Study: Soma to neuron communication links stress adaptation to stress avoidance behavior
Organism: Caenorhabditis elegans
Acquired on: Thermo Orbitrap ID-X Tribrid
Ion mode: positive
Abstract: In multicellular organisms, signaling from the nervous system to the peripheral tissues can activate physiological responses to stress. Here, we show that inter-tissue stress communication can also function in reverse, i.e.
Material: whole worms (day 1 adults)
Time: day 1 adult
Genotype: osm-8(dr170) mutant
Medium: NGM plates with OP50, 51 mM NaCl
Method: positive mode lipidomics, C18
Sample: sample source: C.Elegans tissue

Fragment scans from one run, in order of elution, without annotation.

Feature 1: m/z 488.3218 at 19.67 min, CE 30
(88.112) 100
(102.127) 46
(166.028) 27
(361.021) 23

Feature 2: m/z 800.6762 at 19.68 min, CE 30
(90.062) 56
(109.101) 100
(122.985) 58
(184.074) 86
(283.979) 66
(362.166) 65
(718.047) 61

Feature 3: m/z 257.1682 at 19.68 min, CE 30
(56.258) 13
(70.624) 17
(71.682) 16
(111.805) 17
(217.862) 15
(224.729) 13
(226.559) 15
(257.167) 100

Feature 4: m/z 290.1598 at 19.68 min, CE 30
(136.831) 43
(169.086) 100
(187.978) 76
(197.881) 37
(205.987) 43
(277.097) 45

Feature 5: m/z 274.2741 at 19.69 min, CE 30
(109.863) 13
(113.060) 14
(205.194) 15
(207.038) 14
(274.274) 100

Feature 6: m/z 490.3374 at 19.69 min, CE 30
(74.097) 18
(88.112) 100
(192.113) 17
(399.795) 15
(473.808) 17

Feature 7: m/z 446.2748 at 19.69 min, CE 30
(88.112) 100
(102.128) 22
(119.023) 14
(119.157) 12

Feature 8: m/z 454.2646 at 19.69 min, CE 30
(88.112) 100
(106.065) 51
(236.246) 50
(248.734) 52

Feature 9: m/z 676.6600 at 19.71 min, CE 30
(81.070) 84
(83.085) 65
(95.086) 100
(97.101) 55
(105.988) 34
(109.101) 90
(111.117) 36
(122.070) 34
(152.941) 38
(184.074) 42
(202.157) 40
(275.840) 40
(527.995) 36

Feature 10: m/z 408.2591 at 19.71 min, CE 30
(55.905) 100
(72.316) 91
(195.123) 98

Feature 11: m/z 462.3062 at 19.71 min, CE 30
(57.351) 25
(58.626) 27
(60.394) 24
(73.332) 27
(74.097) 25
(88.112) 100
(96.229) 23
(102.128) 65
(266.521) 26

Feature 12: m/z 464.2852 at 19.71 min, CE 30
(74.096) 100
(88.112) 40
(102.128) 23
(260.877) 9
